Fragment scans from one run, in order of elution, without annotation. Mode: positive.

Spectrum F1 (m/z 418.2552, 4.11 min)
[
155.050 <1000>
226.121 <308>
156.051 <271>
103.056 <128>
247.175 <126>
213.140 <117>
64.028 <110>
200.065 <110>
270.160 <108>
120.052 <104>
129.070 <104>
205.139 <104>
99.093 <101>
160.056 <101>
212.983 <101>
227.127 <101>
56.965 <97>
114.005 <97>
145.061 <95>
150.094 <95>
173.075 <95>
183.124 <93>
125.878 <90>
211.094 <90>
274.024 <86>
53.895 <84>
250.076 <84>
269.160 <84>
333.211 <79>
127.040 <77>
272.829 <77>
131.893 <75>
323.853 <75>
315.968 <73>
269.075 <68>
]

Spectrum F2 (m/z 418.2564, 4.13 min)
[
155.049 <1000>
150.088 <539>
247.177 <411>
418.258 <383>
104.057 <317>
98.099 <267>
331.230 <267>
193.140 <256>
324.200 <256>
211.160 <250>
146.069 <244>
162.986 <244>
352.000 <244>
156.052 <239>
175.089 <233>
325.194 <233>
226.127 <228>
285.138 <211>
171.062 <206>
357.229 <200>
190.111 <194>
191.869 <194>
258.966 <194>
136.985 <189>
248.191 <183>
265.107 <183>
228.054 <178>
354.949 <178>
314.142 <167>
225.964 <156>
151.897 <144>
227.129 <139>
140.908 <117>
226.809 <89>
404.687 <89>
357.379 <72>
]

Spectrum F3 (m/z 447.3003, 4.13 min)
[
447.294 <1000>
357.119 <171>
128.951 <158>
292.321 <152>
125.020 <142>
249.073 <142>
445.363 <135>
202.106 <132>
184.114 <123>
298.888 <116>
369.046 <116>
202.913 <113>
229.943 <113>
285.071 <113>
344.136 <110>
364.130 <110>
184.890 <106>
398.041 <106>
229.798 <100>
92.960 <97>
252.869 <97>
270.134 <97>
278.012 <97>
354.926 <97>
248.078 <81>
445.480 <81>
138.141 <74>
444.062 <71>
]

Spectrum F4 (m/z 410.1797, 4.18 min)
[
123.027 <1000>
165.070 <847>
392.166 <412>
170.095 <255>
410.179 <245>
166.072 <236>
342.974 <231>
95.026 <227>
207.102 <227>
225.922 <222>
165.114 <218>
137.961 <213>
323.227 <208>
167.076 <199>
247.064 <185>
341.237 <167>
359.263 <162>
80.110 <139>
375.031 <139>
405.056 <139>
203.044 <125>
123.098 <120>
319.829 <111>
93.860 <97>
194.025 <88>
392.383 <69>
284.182 <65>
]

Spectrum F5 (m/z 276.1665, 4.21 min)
[
191.071 <1000>
131.049 <935>
103.055 <761>
163.076 <750>
149.061 <489>
166.088 <442>
136.052 <427>
137.063 <362>
132.056 <359>
134.063 <323>
150.066 <315>
208.100 <312>
160.054 <283>
164.085 <275>
87.043 <228>
148.047 <207>
59.952 <196>
133.027 <185>
135.038 <185>
141.036 <177>
192.076 <177>
124.053 <174>
107.053 <170>
121.069 <170>
190.088 <170>
147.048 <167>
170.950 <163>
178.902 <163>
148.075 <159>
194.222 <159>
94.070 <156>
111.940 <156>
209.105 <156>
220.062 <156>
61.001 <152>
122.037 <152>
]

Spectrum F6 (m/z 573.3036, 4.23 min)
[
298.140 <1000>
299.144 <164>
316.150 <146>
241.214 <75>
301.219 <74>
570.034 <70>
298.179 <58>
301.140 <58>
352.016 <56>
471.146 <55>
193.045 <54>
199.905 <54>
158.966 <52>
288.922 <52>
341.237 <52>
224.072 <50>
333.149 <50>
534.082 <50>
122.007 <48>
276.163 <48>
298.094 <48>
300.143 <47>
210.118 <46>
523.242 <46>
471.115 <44>
184.993 <42>
438.097 <42>
123.116 <40>
410.143 <39>
319.153 <36>
342.237 <36>
261.850 <35>
542.283 <35>
266.174 <34>
303.149 <32>
571.013 <31>
]

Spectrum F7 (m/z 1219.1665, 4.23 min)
[
298.142 <1000>
943.991 <691>
877.286 <370>
944.989 <327>
207.085 <285>
682.333 <285>
944.112 <285>
299.139 <260>
354.961 <255>
383.111 <255>
572.536 <249>
641.789 <242>
260.227 <236>
510.900 <236>
228.286 <230>
275.800 <224>
693.792 <224>
294.685 <218>
508.084 <218>
367.935 <212>
873.012 <212>
315.095 <206>
384.140 <194>
674.361 <194>
944.161 <188>
364.838 <182>
939.061 <182>
1038.931 <182>
537.736 <176>
320.987 <170>
408.118 <170>
605.020 <170>
774.922 <170>
948.680 <170>
641.089 <164>
750.894 <164>
]

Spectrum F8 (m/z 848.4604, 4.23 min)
[
298.141 <1000>
299.144 <244>
316.153 <117>
317.156 <37>
300.140 <33>
]

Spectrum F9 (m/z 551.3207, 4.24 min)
[
276.160 <1000>
208.097 <441>
191.070 <335>
277.165 <197>
192.075 <130>
131.051 <115>
209.104 <95>
159.045 <94>
191.104 <76>
163.075 <72>
175.914 <68>
121.073 <67>
105.068 <66>
92.875 <62>
164.085 <62>
175.801 <62>
149.060 <59>
160.049 <59>
235.909 <59>
190.079 <58>
424.458 <56>
274.136 <55>
166.086 <54>
179.071 <54>
275.162 <54>
60.954 <53>
337.932 <53>
132.054 <52>
193.081 <52>
114.088 <50>
101.006 <49>
120.033 <49>
154.063 <49>
377.193 <49>
89.111 <48>
164.067 <48>
]

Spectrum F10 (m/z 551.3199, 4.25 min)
[
276.159 <1000>
208.097 <405>
191.070 <393>
277.164 <217>
163.072 <153>
131.050 <149>
193.079 <118>
166.082 <115>
100.072 <87>
125.071 <86>
387.463 <80>
257.106 <79>
159.025 <75>
123.965 <67>
143.922 <67>
298.137 <66>
190.996 <64>
276.924 <64>
277.113 <64>
175.068 <63>
176.043 <63>
177.046 <63>
164.084 <62>
187.105 <62>
103.060 <59>
159.066 <59>
167.069 <59>
210.098 <59>
367.153 <59>
95.013 <58>
103.872 <58>
207.134 <56>
253.791 <56>
279.169 <56>
398.979 <56>
167.105 <55>
]

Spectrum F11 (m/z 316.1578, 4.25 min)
[
191.074 <1000>
208.098 <760>
134.059 <710>
163.077 <628>
209.098 <470>
131.051 <465>
276.149 <432>
186.132 <333>
132.048 <279>
104.061 <273>
192.066 <273>
255.121 <268>
134.027 <262>
237.105 <262>
103.062 <235>
137.060 <229>
154.066 <229>
160.048 <229>
297.033 <229>
121.064 <224>
249.035 <219>
312.082 <219>
233.035 <213>
220.978 <208>
105.048 <202>
197.985 <202>
269.255 <202>
84.094 <197>
114.895 <186>
252.003 <186>
260.061 <186>
268.058 <186>
135.052 <180>
190.834 <180>
159.041 <175>
48.908 <169>
]

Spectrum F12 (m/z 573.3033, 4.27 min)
[
298.141 <1000>
299.147 <275>
208.096 <109>
301.152 <94>
316.156 <85>
302.153 <65>
471.127 <64>
245.081 <60>
175.824 <58>
163.075 <54>
253.889 <54>
530.317 <54>
394.689 <53>
398.681 <53>
453.146 <53>
265.223 <52>
247.054 <50>
425.242 <50>
427.099 <50>
454.113 <50>
116.054 <49>
297.256 <49>
319.008 <48>
271.221 <47>
209.132 <46>
272.281 <43>
360.872 <43>
165.998 <42>
239.126 <42>
282.099 <42>
264.071 <41>
300.146 <41>
313.863 <41>
462.160 <41>
513.175 <41>
317.165 <40>
]

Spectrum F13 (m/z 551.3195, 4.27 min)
[
276.159 <1000>
191.071 <588>
208.097 <584>
131.049 <271>
277.162 <169>
209.102 <103>
163.075 <85>
166.086 <82>
159.044 <76>
192.074 <69>
160.054 <65>
165.090 <63>
176.048 <53>
61.959 <50>
207.925 <48>
132.055 <47>
184.068 <47>
115.038 <46>
194.125 <46>
276.122 <46>
208.051 <46>
264.064 <46>
452.249 <45>
179.069 <44>
145.106 <43>
148.829 <43>
62.947 <42>
211.884 <42>
302.342 <42>
103.054 <40>
275.945 <40>
72.960 <39>
175.938 <39>
209.023 <39>
147.040 <38>
278.169 <38>
]

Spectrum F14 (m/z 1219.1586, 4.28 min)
[
298.139 <1000>
488.008 <439>
298.008 <338>
395.128 <338>
472.083 <324>
135.003 <318>
712.044 <318>
944.149 <318>
1087.010 <318>
672.230 <304>
579.568 <297>
202.168 <291>
299.150 <291>
345.019 <291>
453.206 <291>
573.317 <291>
902.973 <291>
275.139 <284>
383.115 <270>
483.849 <270>
344.070 <263>
500.036 <257>
334.873 <250>
365.020 <250>
857.940 <250>
337.212 <243>
536.057 <243>
665.572 <243>
732.030 <243>
229.904 <236>
324.394 <236>
327.006 <236>
617.697 <236>
1035.854 <236>
148.189 <230>
499.022 <230>
]

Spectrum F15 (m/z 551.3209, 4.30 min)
[
276.160 <1000>
208.098 <787>
191.070 <600>
277.162 <299>
163.076 <269>
209.101 <236>
131.051 <178>
166.086 <139>
278.164 <128>
150.064 <94>
133.070 <89>
103.054 <88>
176.043 <66>
272.938 <62>
165.847 <58>
298.135 <57>
153.816 <55>
59.064 <54>
232.251 <53>
263.085 <53>
135.080 <52>
137.062 <52>
169.022 <52>
372.008 <52>
116.911 <50>
165.085 <50>
193.081 <50>
107.112 <49>
159.043 <49>
129.898 <48>
181.048 <48>
129.074 <46>
188.032 <46>
246.045 <46>
252.806 <46>
447.942 <46>
]

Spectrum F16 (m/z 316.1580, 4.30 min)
[
191.071 <1000>
103.055 <854>
131.049 <576>
124.051 <483>
159.047 <468>
163.078 <434>
208.097 <419>
105.068 <380>
166.086 <361>
148.063 <293>
231.026 <278>
214.917 <268>
193.048 <259>
70.037 <254>
132.050 <239>
199.000 <239>
125.020 <234>
164.080 <224>
193.079 <224>
105.082 <219>
163.059 <219>
192.070 <219>
225.036 <219>
115.925 <215>
176.055 <205>
197.109 <205>
274.021 <205>
277.181 <205>
296.070 <205>
314.198 <205>
263.008 <200>
197.079 <195>
206.127 <190>
239.018 <185>
285.045 <185>
72.937 <181>
]

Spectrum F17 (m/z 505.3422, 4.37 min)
[
390.807 <1000>
236.171 <889>
160.021 <810>
309.839 <810>
221.061 <778>
204.157 <698>
358.837 <698>
149.836 <683>
99.041 <667>
485.233 <667>
376.196 <635>
230.085 <619>
194.092 <603>
222.908 <603>
361.212 <603>
290.137 <587>
503.276 <587>
266.960 <571>
333.025 <571>
399.845 <571>
272.918 <508>
436.046 <476>
502.785 <461>
502.000 <444>
410.828 <397>
423.073 <286>
267.950 <238>
501.666 <191>
]

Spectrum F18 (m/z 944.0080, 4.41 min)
[
943.996 <1000>
626.806 <500>
329.226 <481>
345.196 <471>
458.871 <442>
259.100 <423>
512.052 <423>
466.800 <404>
765.509 <404>
230.952 <394>
320.926 <375>
521.026 <365>
667.555 <356>
321.929 <346>
336.163 <346>
548.743 <336>
616.801 <336>
789.947 <336>
498.306 <327>
299.142 <317>
406.391 <317>
782.430 <308>
807.688 <308>
719.850 <298>
632.049 <269>
788.001 <269>
363.933 <260>
537.403 <250>
668.059 <250>
601.436 <231>
813.678 <231>
612.227 <202>
697.934 <192>
646.861 <183>
574.003 <163>
666.686 <154>
]

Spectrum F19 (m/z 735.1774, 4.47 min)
[
379.075 <1000>
357.100 <479>
335.093 <329>
431.063 <286>
341.332 <261>
335.128 <256>
266.158 <252>
397.095 <244>
576.209 <231>
342.116 <222>
124.987 <218>
547.094 <214>
145.101 <209>
370.780 <209>
567.058 <205>
398.095 <201>
423.061 <201>
304.888 <192>
358.094 <188>
379.004 <188>
248.113 <184>
388.062 <184>
520.009 <179>
173.082 <175>
328.869 <175>
401.060 <175>
207.128 <171>
397.013 <171>
108.962 <167>
291.974 <167>
449.020 <167>
644.095 <167>
408.878 <158>
369.058 <154>
287.904 <145>
414.078 <141>
]

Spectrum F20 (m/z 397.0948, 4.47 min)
[
248.098 <1000>
340.092 <644>
357.091 <553>
233.075 <471>
295.093 <322>
217.192 <312>
298.107 <308>
267.045 <289>
334.058 <269>
323.012 <260>
247.093 <250>
342.069 <240>
344.051 <236>
173.072 <231>
343.092 <226>
342.084 <221>
197.988 <216>
234.081 <216>
280.075 <216>
283.166 <212>
264.051 <207>
394.198 <202>
174.081 <197>
297.073 <197>
314.329 <197>
168.115 <192>
296.100 <192>
359.101 <192>
84.864 <188>
223.089 <178>
175.049 <173>
235.093 <173>
249.100 <173>
137.097 <168>
199.160 <168>
294.076 <168>
]

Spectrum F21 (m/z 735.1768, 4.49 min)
[
379.076 <1000>
380.086 <302>
357.092 <267>
335.088 <223>
413.056 <220>
398.090 <211>
250.113 <205>
397.089 <205>
164.902 <164>
271.185 <158>
312.088 <158>
562.087 <158>
553.626 <147>
311.140 <144>
233.076 <141>
538.285 <138>
217.814 <135>
367.019 <132>
249.113 <129>
255.830 <129>
341.041 <129>
360.086 <126>
370.071 <126>
431.056 <126>
283.068 <123>
298.087 <123>
367.999 <120>
428.992 <120>
188.220 <111>
381.089 <111>
416.069 <109>
282.088 <106>
470.027 <106>
103.111 <103>
414.067 <103>
552.100 <103>
]

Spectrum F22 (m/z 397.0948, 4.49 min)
[
233.075 <1000>
248.100 <857>
340.096 <536>
357.094 <532>
234.081 <293>
247.096 <239>
171.103 <207>
255.048 <204>
295.096 <179>
141.035 <175>
228.845 <175>
340.134 <175>
383.040 <171>
146.026 <168>
374.064 <168>
173.077 <164>
350.385 <161>
119.919 <157>
235.084 <157>
296.097 <157>
141.838 <154>
341.089 <154>
358.093 <154>
159.068 <150>
220.886 <150>
233.162 <150>
342.081 <150>
227.003 <146>
265.171 <146>
317.991 <146>
153.037 <143>
198.890 <139>
249.994 <139>
298.117 <139>
139.029 <136>
130.891 <132>
]

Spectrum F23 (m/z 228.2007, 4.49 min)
[
215.083 <1000>
146.112 <622>
110.105 <589>
212.130 <533>
197.078 <511>
126.075 <500>
187.105 <500>
109.099 <489>
193.823 <478>
176.969 <467>
109.047 <444>
171.103 <355>
216.081 <322>
158.093 <300>
]

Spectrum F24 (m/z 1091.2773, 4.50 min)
[
379.075 <1000>
380.077 <198>
397.086 <184>
357.090 <130>
381.077 <103>
413.053 <60>
274.802 <47>
616.475 <47>
399.092 <45>
401.065 <44>
118.871 <40>
733.138 <39>
553.130 <38>
378.964 <37>
338.704 <36>
398.090 <35>
637.042 <35>
833.072 <35>
313.285 <34>
565.121 <34>
624.561 <34>
332.753 <33>
335.075 <33>
340.090 <33>
358.305 <33>
567.110 <33>
332.114 <32>
431.064 <32>
587.080 <32>
233.074 <31>
336.050 <31>
751.092 <31>
248.087 <31>
313.105 <31>
345.093 <31>
353.117 <31>
]

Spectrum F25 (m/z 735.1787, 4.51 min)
[
379.074 <1000>
380.085 <385>
357.097 <316>
397.084 <249>
335.087 <245>
413.047 <218>
381.071 <209>
340.090 <200>
369.072 <156>
431.069 <147>
388.074 <122>
398.096 <116>
577.595 <116>
264.731 <114>
400.056 <114>
306.046 <111>
576.610 <105>
382.086 <102>
383.067 <102>
337.076 <98>
359.094 <98>
398.051 <98>
271.149 <96>
295.094 <96>
358.093 <96>
367.045 <96>
377.328 <96>
415.079 <96>
246.094 <94>
333.050 <94>
353.095 <94>
433.067 <94>
140.143 <91>
709.146 <91>
378.725 <89>
233.082 <87>
]

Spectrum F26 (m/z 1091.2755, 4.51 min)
[
379.075 <1000>
380.080 <402>
397.085 <263>
398.088 <185>
381.059 <128>
357.096 <112>
413.064 <97>
399.079 <81>
335.113 <74>
321.850 <67>
87.978 <64>
335.078 <64>
431.077 <61>
568.590 <61>
382.064 <60>
557.595 <60>
751.117 <60>
378.744 <58>
567.115 <56>
174.194 <55>
348.700 <55>
353.106 <55>
563.117 <55>
728.720 <54>
432.044 <53>
725.007 <53>
209.910 <52>
381.023 <52>
398.025 <52>
357.128 <51>
754.185 <51>
379.655 <49>
380.971 <47>
355.095 <46>
369.058 <46>
557.097 <46>
]

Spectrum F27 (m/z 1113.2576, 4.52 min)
[
401.057 <1000>
402.072 <478>
403.067 <287>
379.074 <265>
357.112 <232>
734.119 <224>
407.057 <221>
386.032 <217>
404.051 <213>
359.067 <202>
576.084 <191>
791.115 <188>
399.113 <180>
625.013 <177>
338.210 <173>
430.047 <173>
566.958 <173>
245.814 <169>
304.929 <169>
378.090 <165>
380.069 <165>
487.054 <162>
862.943 <162>
779.121 <158>
250.180 <154>
400.937 <154>
642.116 <151>
342.043 <147>
721.139 <147>
750.113 <143>
343.055 <140>
584.585 <140>
309.306 <136>
375.074 <136>
736.116 <136>
743.321 <136>
]

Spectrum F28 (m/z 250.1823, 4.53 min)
[
233.077 <1000>
168.041 <507>
229.103 <457>
215.085 <420>
172.052 <370>
120.952 <362>
148.019 <362>
248.104 <362>
133.972 <355>
242.117 <348>
149.055 <341>
81.945 <326>
105.038 <312>
164.108 <312>
175.039 <297>
178.035 <297>
230.106 <297>
247.082 <297>
198.935 <283>
113.996 <268>
204.083 <268>
228.095 <268>
123.985 <261>
199.062 <261>
246.078 <254>
130.029 <246>
139.059 <246>
147.069 <239>
226.075 <232>
141.078 <225>
139.986 <203>
159.063 <203>
130.902 <196>
213.826 <130>
199.950 <94>
]

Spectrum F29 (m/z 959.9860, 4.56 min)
[
532.735 <1000>
229.156 <688>
122.067 <581>
469.470 <462>
649.247 <462>
718.671 <452>
305.823 <430>
649.942 <376>
518.970 <365>
549.952 <355>
922.018 <355>
464.121 <344>
873.405 <333>
759.387 <323>
639.023 <301>
502.843 <290>
554.235 <280>
250.176 <269>
762.956 <269>
793.486 <269>
344.801 <258>
825.004 <247>
814.666 <226>
661.296 <204>
943.946 <86>
]

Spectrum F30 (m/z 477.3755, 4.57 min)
[
250.177 <1000>
251.180 <464>
475.328 <227>
252.186 <223>
376.907 <215>
113.014 <202>
132.089 <189>
144.826 <189>
379.062 <189>
171.056 <180>
149.094 <167>
204.171 <163>
314.855 <155>
243.920 <150>
341.280 <150>
332.165 <146>
372.976 <146>
251.119 <142>
298.289 <137>
67.991 <133>
346.811 <129>
409.204 <99>
318.055 <73>
161.968 <60>
228.945 <56>
]

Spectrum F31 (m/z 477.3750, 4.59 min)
[
250.178 <1000>
251.183 <235>
381.064 <128>
154.882 <116>
405.192 <114>
442.846 <101>
203.066 <98>
240.170 <94>
192.239 <92>
251.955 <89>
249.988 <87>
297.204 <85>
357.041 <83>
258.928 <81>
389.993 <81>
324.279 <74>
461.052 <74>
234.130 <69>
391.000 <65>
253.981 <58>
254.718 <56>
325.129 <56>
347.252 <51>
253.876 <45>
458.287 <45>
250.851 <43>
474.811 <36>
475.297 <34>
249.155 <31>
]

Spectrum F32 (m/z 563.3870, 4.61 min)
[
563.380 <1000>
307.022 <131>
433.022 <125>
357.914 <114>
510.019 <110>
303.052 <104>
152.074 <95>
405.229 <95>
250.180 <91>
154.108 <85>
156.940 <85>
448.721 <85>
383.960 <80>
413.103 <80>
403.004 <70>
430.272 <70>
303.201 <68>
363.000 <68>
371.824 <68>
395.160 <66>
477.296 <63>
90.977 <61>
421.450 <61>
284.920 <53>
139.870 <47>
561.324 <42>
250.750 <32>
415.201 <32>
522.928 <32>
528.115 <30>
560.735 <30>
337.099 <27>
561.569 <27>
]

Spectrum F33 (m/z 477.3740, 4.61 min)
[
250.178 <1000>
251.175 <174>
67.986 <105>
330.155 <99>
232.294 <94>
256.885 <92>
392.919 <80>
475.293 <78>
251.251 <76>
195.239 <73>
252.192 <71>
303.822 <71>
370.819 <71>
475.337 <71>
295.074 <69>
288.810 <61>
475.259 <61>
183.968 <59>
290.932 <59>
305.862 <59>
375.178 <59>
249.101 <57>
342.223 <55>
366.703 <55>
315.852 <40>
]

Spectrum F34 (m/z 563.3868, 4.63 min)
[
250.180 <1000>
418.310 <686>
448.094 <651>
326.952 <593>
501.372 <593>
307.888 <582>
214.984 <570>
225.872 <546>
251.174 <535>
535.855 <512>
552.275 <500>
501.243 <488>
471.967 <465>
360.109 <454>
561.230 <442>
473.746 <430>
389.248 <418>
485.650 <418>
303.011 <407>
443.149 <395>
325.223 <384>
375.668 <361>
385.675 <361>
519.969 <361>
274.173 <337>
484.357 <337>
424.299 <314>
555.207 <314>
559.063 <314>
457.147 <302>
230.200 <291>
487.297 <291>
558.800 <291>
348.214 <279>
514.100 <268>
]

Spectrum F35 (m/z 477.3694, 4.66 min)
[
250.178 <1000>
435.224 <305>
188.846 <223>
353.365 <197>
140.141 <186>
387.267 <175>
257.891 <171>
251.172 <164>
350.892 <160>
239.157 <149>
431.197 <145>
475.280 <145>
249.906 <141>
373.776 <141>
98.970 <138>
252.898 <134>
405.237 <134>
475.293 <126>
318.915 <115>
366.874 <115>
96.133 <112>
252.195 <100>
386.820 <100>
201.863 <89>
250.747 <71>
252.920 <52>
255.143 <52>
234.236 <48>
250.882 <48>
]

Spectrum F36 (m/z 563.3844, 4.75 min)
[
563.376 <1000>
561.366 <394>
276.954 <215>
289.081 <215>
248.900 <204>
282.035 <204>
357.139 <204>
388.435 <204>
374.896 <193>
481.898 <190>
135.965 <179>
461.151 <161>
123.078 <157>
460.104 <157>
175.033 <153>
201.908 <153>
304.141 <153>
341.207 <153>
135.077 <150>
540.740 <150>
297.970 <146>
330.209 <146>
511.949 <146>
391.055 <139>
156.950 <135>
182.995 <135>
226.024 <135>
399.321 <131>
451.956 <131>
385.147 <128>
463.774 <124>
121.090 <120>
264.187 <120>
323.219 <120>
397.104 <120>
414.990 <120>
]

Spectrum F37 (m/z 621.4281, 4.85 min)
[
486.079 <1000>
97.025 <885>
153.925 <885>
377.896 <852>
174.081 <787>
234.916 <771>
398.263 <754>
393.839 <721>
599.452 <705>
140.148 <688>
486.400 <688>
523.164 <688>
579.869 <688>
157.094 <672>
610.289 <639>
431.680 <606>
442.838 <606>
550.442 <606>
202.140 <590>
555.919 <590>
221.203 <557>
414.816 <557>
484.050 <541>
617.681 <541>
322.937 <492>
493.382 <492>
396.149 <475>
616.776 <475>
619.438 <475>
375.185 <459>
552.601 <459>
146.093 <443>
247.787 <443>
324.158 <443>
295.187 <426>
462.836 <426>
]

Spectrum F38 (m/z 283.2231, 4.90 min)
[
183.941 <1000>
141.076 <867>
232.081 <834>
183.089 <800>
132.071 <784>
144.082 <784>
168.061 <784>
118.069 <767>
175.946 <767>
170.095 <717>
196.116 <717>
178.952 <700>
199.073 <684>
217.107 <684>
210.120 <617>
168.916 <600>
138.902 <584>
182.097 <584>
238.253 <584>
93.063 <550>
130.068 <550>
140.965 <550>
158.096 <517>
183.064 <517>
122.062 <500>
172.112 <484>
151.101 <450>
181.064 <450>
193.053 <417>
222.121 <367>
184.111 <267>
174.786 <250>
]

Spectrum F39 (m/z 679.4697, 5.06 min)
[
679.462 <1000>
217.107 <175>
264.193 <155>
438.184 <151>
292.982 <141>
508.850 <141>
597.727 <137>
488.187 <134>
437.200 <131>
577.824 <131>
613.084 <131>
426.913 <127>
427.830 <127>
267.116 <120>
411.203 <120>
439.076 <120>
465.163 <120>
492.825 <120>
121.090 <110>
493.001 <110>
320.017 <103>
563.376 <103>
341.207 <100>
471.832 <100>
648.319 <86>
676.868 <86>
177.955 <82>
318.130 <82>
379.131 <82>
401.861 <82>
675.797 <79>
374.915 <76>
353.289 <55>
674.458 <55>
673.667 <52>
225.907 <41>
]

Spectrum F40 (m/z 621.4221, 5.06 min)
[
619.396 <1000>
336.868 <793>
220.067 <730>
324.881 <730>
523.200 <698>
435.223 <650>
367.907 <619>
371.225 <603>
602.588 <603>
483.248 <524>
501.122 <492>
574.031 <492>
442.712 <460>
591.941 <444>
358.098 <429>
420.889 <429>
436.162 <429>
459.092 <413>
603.409 <397>
329.999 <381>
394.356 <381>
306.150 <365>
491.985 <365>
345.052 <286>
468.285 <270>
523.764 <270>
618.047 <206>
368.068 <143>
]

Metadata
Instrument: maXis
Run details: extract: methanol; dose: 10 µM; run type: standard
Project: NIH Pharmacologically Active Library
Accession: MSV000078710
